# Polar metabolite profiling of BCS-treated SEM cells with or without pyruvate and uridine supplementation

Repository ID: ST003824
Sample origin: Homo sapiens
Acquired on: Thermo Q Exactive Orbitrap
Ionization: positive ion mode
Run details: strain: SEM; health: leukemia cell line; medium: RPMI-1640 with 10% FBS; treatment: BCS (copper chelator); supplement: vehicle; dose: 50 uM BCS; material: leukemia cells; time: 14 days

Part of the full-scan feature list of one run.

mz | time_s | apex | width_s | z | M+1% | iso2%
113.071 | 223 | 6.5e5 | 15 | - | - | -
445.976 | 232 | 8.5e7 | 72 | - | - | -
410.938 | 232 | 1.2e6 | 69 | - | - | -
130.159 | 235 | 7.4e5 | 21 | - | - | -
446.978 | 236 | 1.6e7 | 69 | - | - | -
447.971 | 236 | 1.1e7 | 70 | 1 | 17 | 1
445.950 | 236 | 6.4e5 | 64 | - | - | -
445.944 | 236 | 6.3e5 | 70 | 1 | 16 | -
118.086 | 244 | 9.7e5 | 9 | - | - | -
257.076 | 247 | 9.5e6 | 62 | 1 | 11 | -
180.086 | 247 | 1.5e6 | 29 | 1 | 7 | -
130.159 | 248 | 7.9e5 | 12 | - | - | -
343.112 | 252 | 9.2e5 | 22 | 1 | 13 | -
136.061 | 255 | 1.4e6 | 4 | - | - | -
136.061 | 266 | 1.0e7 | 16 | 1 | 6 | -
117.085 | 270 | 7.5e5 | 6 | - | - | -
118.086 | 271 | 1.1e6 | 25 | - | - | -
114.066 | 277 | 3.3e6 | 15 | 1 | 6 | -
289.054 | 277 | 2.6e6 | 18 | 1 | 11 | 2
117.085 | 277 | 2.0e6 | 6 | - | - | -
220.117 | 279 | 4.5e6 | 78 | 1 | 9 | -
239.066 | 285 | 1.6e6 | 4 | - | - | -
149.059 | 286 | 8.6e5 | 6 | - | - | -
166.086 | 292 | 4.1e6 | 7 | - | - | -
148.060 | 293 | 1.6e6 | 28 | - | - | -
120.080 | 296 | 3.6e6 | 7 | - | - | -
88.075 | 301 | 1.7e6 | 12 | 1 | 3 | -
148.060 | 301 | 1.7e6 | 31 | 1 | 7 | 2
176.113 | 305 | 2.3e7 | 20 | - | - | -
166.086 | 305 | 1.3e7 | 20 | 1 | 10 | -
129.104 | 305 | 1.2e7 | 20 | - | - | -
120.081 | 305 | 5.6e6 | 13 | 1 | 7 | -
175.110 | 305 | 1.9e6 | 20 | - | - | -
128.101 | 305 | 8.1e5 | 19 | - | - | -
120.081 | 312 | 4.2e6 | 9 | - | - | -
130.159 | 312 | 2.7e6 | 16 | 1 | 9 | -
185.092 | 312 | 6.9e5 | 25 | 1 | 9 | -
413.981 | 315 | 1.3e6 | 70 | - | - | -
158.117 | 321 | 4.6e6 | 15 | 1 | 8 | -
140.107 | 321 | 7.2e5 | 10 | 1 | 9 | -
413.975 | 327 | 1.3e6 | 69 | 1 | 15 | -
139.119 | 329 | 3.5e6 | 6 | - | - | -
414.003 | 336 | 1.7e8 | 75 | 1 | 18 | 8
809.971 | 336 | 1.1e7 | 73 | 1 | 36 | 23
378.967 | 336 | 1.8e6 | 75 | 1 | 18 | 11
86.096 | 337 | 3.8e6 | 9 | - | - | -
139.119 | 340 | 1.6e7 | 12 | 1 | 1 | -
353.115 | 342 | 5.2e6 | 7 | 1 | 16 | 3
431.091 | 342 | 8.6e5 | 9 | 1 | 18 | -
144.982 | 342 | 7.8e5 | 96 | - | - | -
528.073 | 342 | 6.8e5 | 16 | 1 | 25 | 9
86.096 | 343 | 6.2e6 | 15 | - | - | -
364.987 | 343 | 2.1e6 | 80 | 1 | 14 | 7
415.096 | 343 | 1.2e6 | 9 | 1 | 16 | -
351.009 | 345 | 1.8e6 | 79 | - | - | -
367.003 | 345 | 8.2e5 | 10 | 1 | 16 | 12
336.022 | 345 | 6.4e5 | 19 | - | - | -
337.030 | 346 | 3.7e6 | 19 | 1 | 14 | 8
301.047 | 346 | 3.2e6 | 15 | 1 | 13 | 5
168.011 | 346 | 2.5e6 | 24 | 1 | 7 | 5
319.019 | 348 | 9.4e5 | 24 | 1 | 15 | 10
335.014 | 348 | 7.6e5 | 18 | - | - | -
212.095 | 349 | 5.4e6 | 53 | 1 | 7 | 5
204.123 | 349 | 4.9e6 | 18 | 1 | 9 | -
418.959 | 349 | 4.5e6 | 18 | 1 | 15 | 8
127.061 | 349 | 3.9e6 | 13 | 1 | 4 | 2
814.927 | 349 | 2.1e6 | 21 | 1 | 33 | 22
120.065 | 352 | 2.2e6 | 9 | - | - | -
434.933 | 353 | 1.1e6 | 21 | - | - | -
231.097 | 356 | 6.9e5 | 27 | - | - | -
118.086 | 361 | 4.2e7 | 16 | 1 | 6 | -
139.119 | 361 | 2.4e7 | 9 | - | - | -
120.065 | 361 | 3.9e6 | 9 | - | - | -
138.115 | 361 | 7.4e5 | 19 | - | - | -
132.102 | 364 | 3.9e7 | 19 | 1 | 7 | 1
86.096 | 364 | 1.2e7 | 12 | 1 | 6 | -
92.110 | 364 | 5.9e6 | 12 | - | - | -
100.112 | 365 | 6.6e5 | 69 | - | - | -
86.096 | 367 | 9.9e6 | 6 | 1 | 7 | -
171.112 | 367 | 1.7e6 | 174 | - | - | -
114.091 | 367 | 9.4e5 | 141 | - | - | -
150.058 | 368 | 1.1e6 | 4 | - | - | -
133.072 | 368 | 8.3e5 | 13 | - | - | -
130.159 | 373 | 1.6e6 | 31 | 1 | 10 | -
156.072 | 374 | 1.3e7 | 6 | - | - | -
102.055 | 374 | 8.8e6 | 12 | - | - | -
120.065 | 374 | 6.4e6 | 13 | 1 | 4 | 1
188.070 | 382 | 6.8e6 | 19 | 1 | 12 | -
205.097 | 382 | 5.9e6 | 18 | 1 | 13 | -
203.102 | 382 | 1.1e6 | 21 | 1 | 8 | -
156.072 | 383 | 2.3e7 | 18 | - | - | -
150.058 | 383 | 1.1e7 | 21 | 1 | 5 | 5
102.055 | 383 | 8.8e6 | 13 | 1 | 5 | 7
138.048 | 383 | 7.5e6 | 21 | - | - | -
133.032 | 383 | 4.3e6 | 21 | 1 | 5 | 5
109.063 | 383 | 1.2e6 | 21 | - | - | -
158.068 | 383 | 1.1e6 | 21 | - | - | -
155.069 | 383 | 1.1e6 | 21 | - | - | -
152.056 | 406 | 1.4e6 | 15 | 1 | 5 | -
102.127 | 406 | 1.3e6 | 30 | 1 | 7 | -
113.107 | 406 | 1.2e6 | 17 | 1 | 6 | -
104.070 | 413 | 7.2e5 | 87 | - | - | -
158.154 | 415 | 1.1e6 | 20 | 1 | 9 | -
129.102 | 419 | 2.1e6 | 17 | 1 | 7 | -
203.139 | 419 | 8.7e5 | 18 | 1 | 9 | -
120.065 | 422 | 8.5e6 | 18 | 1 | 5 | 1
173.201 | 425 | 9.7e5 | 177 | 1 | 12 | -
165.051 | 425 | 7.9e5 | 33 | 1 | 11 | 15
88.112 | 429 | 3.2e6 | 12 | 1 | 5 | -
185.092 | 429 | 1.0e6 | 87 | - | - | -
219.097 | 429 | 8.9e5 | 9 | 1 | 7 | -
388.985 | 430 | 1.5e6 | 7 | 1 | 15 | 10
247.092 | 430 | 7.5e5 | 13 | - | - | -
130.050 | 430 | 7.2e5 | 10 | - | - | -
337.030 | 430 | 7.0e5 | 13 | 1 | 18 | -
245.076 | 430 | 6.5e5 | 9 | 1 | 9 | -
118.086 | 431 | 8.2e6 | 9 | 1 | 6 | -
124.100 | 431 | 6.7e6 | 7 | - | - | -
257.076 | 431 | 4.9e6 | 9 | 1 | 11 | -
282.082 | 431 | 2.5e6 | 9 | 1 | 12 | -
77.091 | 431 | 2.1e6 | 10 | - | - | -
275.087 | 431 | 1.8e6 | 10 | 1 | 9 | -
256.092 | 431 | 1.4e6 | 9 | - | - | -
303.081 | 431 | 1.3e6 | 9 | 1 | 11 | -
72.081 | 431 | 1.2e6 | 12 | 1 | 5 | -
191.102 | 431 | 1.1e6 | 9 | - | - | -
230.186 | 431 | 8.4e5 | 15 | 1 | 12 | -
194.048 | 431 | 6.7e5 | 9 | - | - | -
122.084 | 433 | 1.3e7 | 6 | - | - | -
70.065 | 434 | 4.7e6 | 6 | - | - | -
75.075 | 436 | 1.5e6 | 6 | - | - | -
116.066 | 436 | 1.4e6 | 13 | - | - | -
117.074 | 437 | 1.3e7 | 10 | 1 | 3 | -
74.096 | 437 | 1.5e6 | 47 | - | - | -
88.075 | 437 | 1.2e6 | 87 | 1 | 5 | -
156.102 | 437 | 8.2e5 | 13 | 1 | 13 | -
116.070 | 439 | 2.2e8 | 15 | 1 | 0 | -
122.084 | 439 | 3.2e7 | 13 | - | - | -
117.074 | 440 | 1.2e7 | 7 | 1 | 3 | 1
70.065 | 440 | 5.7e6 | 10 | 1 | 7 | -
75.075 | 440 | 1.7e6 | 12 | - | - | -
121.081 | 440 | 1.0e6 | 13 | - | - | -
378.137 | 442 | 4.9e6 | 13 | 1 | 16 | 4
245.065 | 442 | 1.4e6 | 18 | 1 | 11 | -
135.101 | 442 | 7.1e5 | 514 | 1 | 7 | -
263.075 | 443 | 4.4e6 | 19 | 1 | 13 | 2
136.075 | 446 | 1.1e6 | 4 | - | - | -
130.159 | 446 | 1.1e6 | 101 | 1 | 12 | -
156.074 | 452 | 1.0e6 | 6 | - | - | -
454.175 | 452 | 7.7e5 | 11 | 1 | 10 | -
192.108 | 454 | 2.5e7 | 12 | - | - | -
182.081 | 454 | 1.6e7 | 12 | 1 | 10 | -
174.084 | 454 | 5.4e6 | 12 | - | - | -
145.099 | 454 | 4.7e6 | 12 | - | - | -
136.075 | 454 | 4.0e6 | 12 | 1 | 9 | -
165.054 | 454 | 4.0e6 | 12 | 1 | 9 | -
191.105 | 454 | 1.7e6 | 12 | - | - | -
130.067 | 454 | 1.6e6 | 12 | - | - | -
123.044 | 454 | 1.0e6 | 12 | 1 | 9 | -
127.076 | 454 | 9.1e5 | 12 | - | - | -
256.092 | 455 | 6.3e6 | 15 | 1 | 12 | 1
170.092 | 455 | 3.1e6 | 18 | 1 | 7 | -
122.081 | 455 | 7.9e5 | 12 | - | - | -
206.102 | 460 | 3.7e6 | 18 | 1 | 9 | -
162.112 | 460 | 9.5e5 | 5 | - | - | -
128.070 | 460 | 6.5e5 | 14 | - | - | -
162.112 | 469 | 1.4e7 | 8 | 1 | 8 | 1
120.065 | 471 | 3.3e6 | 54 | - | - | -
146.117 | 474 | 3.2e6 | 14 | 1 | 7 | -
274.103 | 474 | 1.3e6 | 12 | 1 | 11 | -
116.070 | 480 | 4.1e6 | 6 | 1 | 6 | -
249.108 | 480 | 7.9e5 | 11 | 1 | 11 | -
175.107 | 484 | 2.9e6 | 12 | 1 | 7 | 2
166.053 | 487 | 7.0e6 | 11 | 1 | 5 | 4
203.066 | 487 | 1.4e6 | 18 | 1 | 8 | -
172.067 | 487 | 1.2e6 | 10 | - | - | -
198.089 | 487 | 1.1e6 | 9 | 1 | 6 | -
74.096 | 490 | 3.0e6 | 41 | 1 | 4 | -
102.128 | 490 | 6.3e5 | 19 | - | - | -
306.128 | 492 | 9.0e5 | 13 | 1 | 12 | -
247.057 | 495 | 1.3e7 | 9 | 1 | 6 | 2
269.039 | 495 | 3.7e6 | 9 | 1 | 7 | -
204.086 | 495 | 2.6e6 | 10 | 1 | 9 | -
438.098 | 495 | 2.1e6 | 9 | 1 | 14 | -
232.081 | 495 | 1.2e6 | 18 | 1 | 11 | -
344.089 | 495 | 8.5e5 | 9 | 1 | 13 | -
173.021 | 495 | 7.9e5 | 9 | - | - | -
155.045 | 495 | 7.4e5 | 12 | - | - | -
285.013 | 495 | 6.5e5 | 9 | - | - | -
174.039 | 496 | 8.3e6 | 7 | 1 | 8 | 1
319.004 | 496 | 2.0e6 | 12 | 1 | 11 | 8
205.068 | 496 | 8.8e5 | 10 | - | - | -
323.011 | 498 | 5.0e6 | 10 | 1 | 7 | 8
210.060 | 498 | 2.6e6 | 9 | 1 | 6 | -
225.071 | 498 | 1.7e6 | 12 | 1 | 7 | -
190.034 | 498 | 1.5e6 | 12 | 1 | 7 | 25
104.070 | 498 | 1.5e6 | 47 | 1 | 6 | -
209.076 | 498 | 1.5e6 | 12 | 1 | 6 | -
202.034 | 498 | 1.3e6 | 9 | - | - | -
208.045 | 498 | 1.2e6 | 12 | 1 | 6 | -
344.992 | 498 | 8.9e5 | 9 | - | - | -
130.050 | 498 | 6.7e5 | 13 | - | - | -
250.092 | 498 | 6.4e5 | 18 | 1 | 14 | -
173.055 | 498 | 6.3e5 | 75 | - | - | -
192.050 | 499 | 6.2e7 | 12 | 1 | 6 | 1
212.095 | 499 | 2.0e7 | 15 | 1 | 7 | 4
337.030 | 499 | 3.2e6 | 10 | 1 | 15 | 7
713.060 | 499 | 2.9e6 | 12 | 1 | 8 | 76
711.063 | 499 | 2.4e6 | 12 | 1 | 7 | -
338.049 | 499 | 2.2e6 | 13 | - | - | -
340.045 | 499 | 1.8e6 | 12 | - | - | -
214.032 | 499 | 1.7e6 | 15 | 1 | 9 | -
717.055 | 499 | 1.4e6 | 12 | - | - | -
709.066 | 499 | 1.3e6 | 13 | 1 | 9 | -
336.052 | 499 | 1.2e6 | 12 | - | - | -
338.340 | 499 | 1.1e6 | 9 | 1 | 24 | -
156.029 | 499 | 9.6e5 | 10 | - | - | -
191.066 | 499 | 9.4e5 | 15 | - | - | -
446.052 | 499 | 9.2e5 | 13 | - | - | -
146.045 | 499 | 8.8e5 | 10 | - | - | -
177.043 | 499 | 8.7e5 | 12 | - | - | -
444.054 | 499 | 8.6e5 | 13 | - | - | -
179.040 | 499 | 8.2e5 | 13 | - | - | -
148.060 | 499 | 8.0e5 | 15 | - | - | -
319.018 | 499 | 7.7e5 | 10 | 1 | 18 | -
342.042 | 499 | 7.5e5 | 13 | - | - | -
239.138 | 499 | 6.9e5 | 21 | - | - | -
499.055 | 499 | 6.8e5 | 10 | - | - | -
448.048 | 499 | 6.6e5 | 13 | - | - | -
285.046 | 499 | 6.2e5 | 13 | - | - | -
232.042 | 501 | 4.1e6 | 10 | 1 | 7 | -
165.087 | 501 | 3.2e6 | 10 | - | - | -
257.076 | 501 | 9.5e5 | 15 | 1 | 10 | -
230.027 | 502 | 1.3e6 | 23 | 1 | 7 | -
258.109 | 507 | 1.0e6 | 12 | 1 | 9 | -
141.999 | 511 | 9.5e5 | 14 | - | - | -
165.087 | 516 | 4.7e6 | 15 | - | - | -
203.066 | 516 | 9.9e5 | 12 | 1 | 7 | -
102.055 | 517 | 1.9e6 | 14 | 1 | 5 | -
74.060 | 517 | 1.1e6 | 8 | - | - | -
332.094 | 517 | 7.7e5 | 14 | 1 | 11 | -
120.065 | 519 | 1.1e7 | 11 | 1 | 4 | 1
125.076 | 519 | 5.4e6 | 12 | - | - | -
310.112 | 519 | 1.2e6 | 14 | 1 | 11 | -
107.065 | 519 | 7.4e5 | 11 | - | - | -
78.067 | 519 | 6.6e5 | 12 | - | - | -
165.088 | 525 | 1.8e7 | 15 | - | - | -
156.076 | 525 | 1.2e7 | 15 | 1 | 7 | -
132.065 | 526 | 7.6e7 | 16 | 1 | 6 | 1
355.066 | 526 | 1.2e6 | 13 | 1 | 13 | 4
90.055 | 528 | 3.9e6 | 4 | - | - | -
86.060 | 528 | 1.9e6 | 18 | 1 | 5 | -
132.076 | 529 | 2.9e7 | 12 | 1 | 5 | 2
251.123 | 531 | 7.9e5 | 13 | 1 | 14 | -
280.091 | 531 | 7.1e5 | 7 | 1 | 22 | -
441.161 | 532 | 3.2e7 | 10 | 1 | 21 | 3
126.022 | 532 | 2.2e6 | 4 | - | - | -
74.096 | 532 | 1.5e6 | 32 | - | - | -
189.196 | 532 | 1.4e6 | 28 | 1 | 12 | -
258.109 | 534 | 1.2e8 | 10 | 1 | 9 | 1
104.107 | 534 | 1.6e7 | 15 | 1 | 5 | -
129.066 | 534 | 1.5e6 | 10 | 1 | 6 | -
110.071 | 534 | 8.6e5 | 22 | - | - | -
90.055 | 535 | 1.2e7 | 10 | 1 | 3 | -
94.062 | 535 | 3.9e6 | 7 | - | - | -
232.042 | 535 | 2.4e6 | 7 | 1 | 8 | -
118.079 | 535 | 2.4e6 | 21 | - | - | -
130.049 | 535 | 2.0e6 | 4 | - | - | -
120.065 | 535 | 1.7e6 | 15 | - | - | -
249.107 | 535 | 1.4e6 | 22 | 1 | 10 | -
231.097 | 535 | 1.4e6 | 9 | 1 | 9 | -
164.084 | 535 | 9.2e5 | 22 | - | - | -
230.026 | 535 | 8.8e5 | 7 | - | - | -
333.085 | 537 | 5.1e7 | 35 | 1 | 12 | 4
336.089 | 537 | 6.5e6 | 35 | 1 | 8 | 5
666.128 | 537 | 2.5e6 | 10 | 1 | 28 | 6
143.056 | 537 | 6.7e5 | 6 | - | - | -
204.043 | 537 | 6.4e5 | 37 | - | - | -
192.050 | 538 | 5.8e6 | 16 | 1 | 6 | -
337.030 | 538 | 4.8e6 | 15 | 1 | 15 | 10
319.019 | 538 | 1.6e6 | 16 | 1 | 16 | 10
210.060 | 538 | 1.3e6 | 18 | - | - | -
333.568 | 538 | 9.5e5 | 6 | - | - | -
345.054 | 538 | 7.7e5 | 9 | - | - | -
126.022 | 540 | 2.8e7 | 13 | 1 | 2 | 5
174.039 | 540 | 3.0e6 | 16 | 1 | 8 | -
251.036 | 540 | 2.4e6 | 10 | - | - | -
323.093 | 540 | 8.2e5 | 18 | - | - | -
501.065 | 540 | 6.8e5 | 9 | 1 | 18 | 22
199.021 | 541 | 5.6e6 | 32 | 1 | 7 | -
129.018 | 541 | 5.5e6 | 15 | 1 | 7 | -
110.027 | 541 | 2.9e6 | 15 | - | - | -
159.028 | 541 | 8.9e5 | 16 | - | - | -
338.340 | 541 | 6.9e5 | 15 | - | - | -
177.039 | 543 | 3.8e7 | 16 | 1 | 6 | 1
141.018 | 543 | 8.6e6 | 16 | 1 | 7 | -
194.066 | 543 | 3.8e6 | 18 | 1 | 8 | -
95.012 | 543 | 3.5e6 | 16 | 1 | 6 | -
84.044 | 543 | 3.2e6 | 6 | - | - | -
360.059 | 543 | 2.6e6 | 29 | - | - | -
368.080 | 543 | 2.2e6 | 16 | 1 | 14 | -
486.070 | 543 | 8.0e5 | 19 | 1 | 16 | -
113.023 | 543 | 7.5e5 | 16 | - | - | -
373.035 | 544 | 1.1e6 | 18 | - | - | -
394.076 | 544 | 1.0e6 | 26 | - | - | -
170.057 | 546 | 4.3e7 | 12 | 1 | 5 | 1
237.005 | 546 | 1.4e6 | 26 | - | - | -
255.016 | 546 | 1.2e6 | 28 | - | - | -
72.080 | 546 | 7.6e5 | 9 | - | - | -
348.068 | 547 | 2.4e7 | 9 | 1 | 9 | 2
361.055 | 547 | 1.1e7 | 31 | 1 | 14 | 3
378.081 | 547 | 3.7e6 | 29 | 1 | 14 | 3
136.061 | 547 | 1.4e6 | 16 | - | - | -
377.085 | 547 | 1.0e6 | 31 | - | - | -
146.092 | 549 | 6.3e5 | 13 | - | - | -
130.045 | 550 | 1.4e6 | 7 | - | - | -
232.081 | 550 | 1.2e6 | 12 | - | - | -
147.070 | 550 | 1.2e6 | 9 | - | - | -
130.050 | 553 | 2.8e8 | 12 | 1 | 6 | 1
147.076 | 553 | 2.2e8 | 12 | 1 | 6 | 1
84.044 | 553 | 1.2e7 | 12 | 1 | 4 | -
171.076 | 553 | 4.9e6 | 13 | 1 | 8 | -
131.047 | 553 | 9.5e5 | 13 | - | - | -
664.112 | 554 | 9.2e6 | 10 | 1 | 26 | 5
132.065 | 554 | 6.3e6 | 6 | - | - | -
101.071 | 554 | 3.7e6 | 13 | 1 | 5 | -
148.073 | 554 | 1.9e6 | 12 | - | - | -
367.003 | 554 | 1.2e6 | 6 | - | - | -
166.071 | 554 | 1.1e6 | 16 | - | - | -
332.560 | 554 | 1.1e6 | 12 | 2 | 49 | -
116.070 | 554 | 8.7e5 | 7 | - | - | -
233.076 | 554 | 8.6e5 | 21 | - | - | -
848.124 | 554 | 6.7e5 | 10 | - | - | -
414.004 | 554 | 6.3e5 | 9 | - | - | -
125.076 | 554 | 6.3e5 | 9 | - | - | -
216.063 | 556 | 1.2e6 | 9 | - | - | -
123.055 | 556 | 8.5e5 | 13 | - | - | -
95.012 | 557 | 1.3e6 | 7 | - | - | -
90.055 | 557 | 1.2e6 | 6 | - | - | -
102.127 | 557 | 6.3e5 | 12 | - | - | -
133.060 | 559 | 1.2e8 | 9 | 1 | 5 | 1
116.034 | 559 | 5.5e6 | 9 | 1 | 5 | -
74.023 | 559 | 1.4e6 | 6 | - | - | -
284.028 | 559 | 1.1e6 | 15 | 2 | 23 | -
375.038 | 559 | 8.8e5 | 29 | - | - | -
189.196 | 559 | 7.7e5 | 9 | - | - | -
87.055 | 560 | 9.6e6 | 9 | 1 | 3 | -
493.109 | 560 | 1.6e6 | 10 | 1 | 21 | -
88.039 | 560 | 1.2e6 | 10 | - | - | -
263.087 | 560 | 9.4e5 | 10 | 1 | 12 | -
134.058 | 560 | 9.4e5 | 9 | - | - | -
90.055 | 562 | 3.1e6 | 9 | 1 | 4 | -
276.997 | 562 | 1.0e6 | 34 | - | - | -
383.037 | 563 | 7.8e6 | 34 | 1 | 14 | 3
191.066 | 563 | 2.2e6 | 10 | 1 | 9 | -
382.041 | 563 | 1.8e6 | 34 | - | - | -
347.070 | 563 | 1.5e6 | 15 | - | - | -
399.010 | 563 | 1.1e6 | 12 | 1 | 17 | -
257.076 | 563 | 1.1e6 | 12 | 1 | 13 | -
190.071 | 563 | 1.1e6 | 10 | 1 | 8 | 19
329.060 | 563 | 6.5e5 | 9 | - | - | -
473.117 | 563 | 6.3e5 | 10 | 1 | 18 | -
104.070 | 565 | 8.1e6 | 6 | 1 | 5 | -
224.076 | 565 | 6.9e5 | 9 | - | - | -
263.073 | 565 | 6.5e5 | 7 | - | - | -
106.050 | 566 | 5.6e6 | 10 | 1 | 3 | -
162.076 | 566 | 2.4e6 | 12 | 1 | 5 | -
86.060 | 566 | 1.6e6 | 6 | - | - | -
180.086 | 566 | 6.9e5 | 12 | - | - | -
87.044 | 568 | 1.8e6 | 9 | - | - | -
110.057 | 568 | 1.2e6 | 13 | - | - | -
88.112 | 568 | 1.0e6 | 15 | 1 | 6 | -
508.109 | 568 | 6.7e5 | 9 | - | - | -
118.086 | 569 | 2.9e6 | 16 | 1 | 5 | -
102.055 | 571 | 6.1e6 | 7 | - | - | -
148.053 | 572 | 1.0e6 | 12 | - | - | -
258.109 | 572 | 7.5e5 | 9 | - | - | -
252.107 | 574 | 2.2e6 | 10 | 1 | 11 | -
355.066 | 574 | 1.9e6 | 13 | 1 | 14 | 5
74.096 | 574 | 1.7e6 | 13 | - | - | -
76.039 | 574 | 6.9e5 | 15 | - | - | -
171.076 | 575 | 1.8e6 | 12 | 1 | 9 | -
238.044 | 575 | 6.8e5 | 7 | - | - | -
148.060 | 577 | 1.9e8 | 10 | 1 | 7 | 1
130.050 | 577 | 9.0e7 | 12 | 1 | 5 | 1
102.055 | 577 | 9.1e6 | 7 | 1 | 4 | -
154.074 | 577 | 5.6e6 | 10 | - | - | -
216.063 | 577 | 2.0e6 | 10 | 1 | 6 | -
136.063 | 577 | 1.9e6 | 9 | - | - | -
131.034 | 577 | 9.4e5 | 10 | - | - | -
149.057 | 577 | 8.1e5 | 10 | - | - | -
84.044 | 578 | 1.2e7 | 12 | 1 | 5 | -
399.142 | 581 | 7.4e6 | 16 | 1 | 14 | 5
156.042 | 581 | 2.7e6 | 13 | - | - | -
130.159 | 581 | 8.0e5 | 98 | - | - | -
339.106 | 583 | 7.8e6 | 10 | 1 | 8 | -
114.091 | 584 | 1.4e6 | 154 | 1 | 10 | -
184.073 | 586 | 3.4e8 | 18 | 1 | 6 | 1
367.137 | 586 | 4.2e7 | 9 | 1 | 11 | 2
206.055 | 586 | 2.6e6 | 15 | 1 | 7 | -
